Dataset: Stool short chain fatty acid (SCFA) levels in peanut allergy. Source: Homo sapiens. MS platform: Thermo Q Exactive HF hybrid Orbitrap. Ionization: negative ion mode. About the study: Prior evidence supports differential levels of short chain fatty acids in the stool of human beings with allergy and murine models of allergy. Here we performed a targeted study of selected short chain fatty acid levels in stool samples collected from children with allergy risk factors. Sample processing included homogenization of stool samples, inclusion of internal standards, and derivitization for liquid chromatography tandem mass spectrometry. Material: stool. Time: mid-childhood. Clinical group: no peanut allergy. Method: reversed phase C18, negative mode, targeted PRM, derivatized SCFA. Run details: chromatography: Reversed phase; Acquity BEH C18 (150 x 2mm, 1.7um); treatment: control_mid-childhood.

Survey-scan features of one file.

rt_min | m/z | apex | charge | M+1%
10.70 | 174.998 | 8.6e3 | - | -
10.70 | 242.990 | 8.3e3 | - | -
10.70 | 446.907 | 8.2e3 | - | -
10.70 | 174.915 | 6.5e3 | - | -
10.70 | 229.010 | 2.2e4 | - | -
10.70 | 229.145 | 1.6e4 | - | -
10.70 | 261.016 | 6.7e3 | - | -
10.70 | 323.034 | 6.1e3 | - | -
10.71 | 190.949 | 9.3e3 | - | -
10.71 | 377.003 | 6.5e3 | - | -
10.71 | 152.996 | 1.0e4 | - | -
10.71 | 262.852 | 7.7e3 | - | -
10.71 | 327.028 | 7.2e3 | - | -
10.71 | 229.901 | 6.7e3 | - | -
10.72 | 203.014 | 6.6e3 | - | -
10.72 | 185.118 | 9.9e3 | - | -
10.72 | 297.037 | 7.9e3 | - | -
10.72 | 329.044 | 7.2e3 | - | -
10.73 | 235.991 | 1.4e4 | - | -
10.73 | 422.184 | 8.7e3 | - | -
10.73 | 245.005 | 8.6e3 | - | -
10.73 | 425.027 | 8.2e3 | - | -
10.73 | 237.925 | 6.9e3 | - | -
10.73 | 242.176 | 6.6e3 | - | -
10.73 | 214.994 | 2.1e4 | - | -
10.73 | 286.097 | 8.6e3 | - | -
10.73 | 466.998 | 8.3e3 | - | -
10.73 | 331.039 | 8.2e3 | - | -
10.73 | 330.900 | 8.0e3 | - | -
10.74 | 449.044 | 6.5e3 | - | -
10.74 | 273.919 | 6.6e3 | - | -
10.74 | 315.182 | 1.5e4 | - | -
10.74 | 235.863 | 1.1e4 | - | -
10.74 | 187.942 | 7.4e3 | - | -
10.74 | 212.997 | 6.6e3 | - | -
10.75 | 436.102 | 1.3e4 | - | -
10.75 | 399.027 | 1.0e4 | - | -
10.75 | 197.076 | 7.4e3 | - | -
10.75 | 499.005 | 6.9e3 | - | -
10.76 | 267.010 | 1.0e4 | - | -
10.76 | 317.003 | 8.5e3 | - | -
10.76 | 345.039 | 7.1e3 | - | -
10.76 | 293.180 | 6.0e3 | - | -
10.76 | 301.028 | 9.9e3 | - | -
10.77 | 219.846 | 8.8e3 | - | -
10.77 | 477.019 | 8.0e3 | - | -
10.77 | 334.996 | 1.0e4 | - | -
10.77 | 465.055 | 8.9e3 | - | -
10.78 | 372.140 | 1.3e4 | - | -
10.78 | 236.999 | 7.7e3 | - | -
10.78 | 322.997 | 7.1e3 | - | -
10.78 | 230.900 | 7.0e3 | - | -
10.78 | 306.983 | 1.1e4 | - | -
10.78 | 417.038 | 1.0e4 | - | -
10.78 | 265.890 | 8.7e3 | - | -
10.78 | 282.982 | 8.7e3 | - | -
10.78 | 236.979 | 8.4e3 | - | -
10.78 | 293.003 | 8.3e3 | - | -
10.78 | 174.998 | 8.2e3 | - | -
10.78 | 174.914 | 6.4e3 | - | -
10.78 | 235.862 | 1.4e4 | - | -
10.78 | 161.913 | 7.9e3 | - | -
10.78 | 367.061 | 6.9e3 | - | -
10.79 | 394.977 | 8.7e3 | - | -
10.79 | 155.873 | 8.4e3 | - | -
10.79 | 393.020 | 8.4e3 | - | -
10.79 | 254.990 | 7.4e3 | - | -
10.79 | 369.121 | 2.5e4 | - | -
10.79 | 262.996 | 7.5e3 | - | -
10.80 | 323.116 | 1.7e4 | - | -
10.80 | 388.987 | 9.1e3 | - | -
10.80 | 299.017 | 8.6e3 | - | -
10.80 | 245.005 | 8.1e3 | - | -
10.80 | 152.996 | 7.9e3 | - | -
10.80 | 499.005 | 7.2e3 | - | -
10.80 | 311.834 | 7.1e3 | - | -
10.80 | 227.011 | 8.3e3 | - | -
10.80 | 234.912 | 7.7e3 | - | -
10.80 | 229.875 | 7.0e3 | - | -
10.81 | 343.080 | 1.2e4 | - | -
10.81 | 292.011 | 7.6e3 | - | -
10.81 | 212.996 | 7.4e3 | - | -
10.81 | 258.916 | 8.8e3 | - | -
10.81 | 247.020 | 7.8e3 | - | -
10.82 | 153.868 | 8.1e3 | - | -
10.82 | 242.875 | 7.5e3 | - | -
10.82 | 479.017 | 7.4e3 | - | -
10.82 | 493.014 | 7.2e3 | - | -
10.82 | 377.003 | 6.6e3 | - | -
10.82 | 272.045 | 1.1e4 | - | -
10.83 | 254.893 | 1.5e4 | - | -
10.83 | 256.890 | 1.3e4 | - | -
10.83 | 327.008 | 8.4e3 | - | -
10.83 | 216.993 | 8.1e3 | - | -
10.83 | 465.055 | 8.1e3 | - | -
10.83 | 166.050 | 7.2e3 | - | -
10.83 | 154.996 | 6.8e3 | - | -
10.83 | 379.020 | 9.6e3 | - | -
10.83 | 282.950 | 9.5e3 | - | -
10.83 | 368.890 | 8.9e3 | - | -
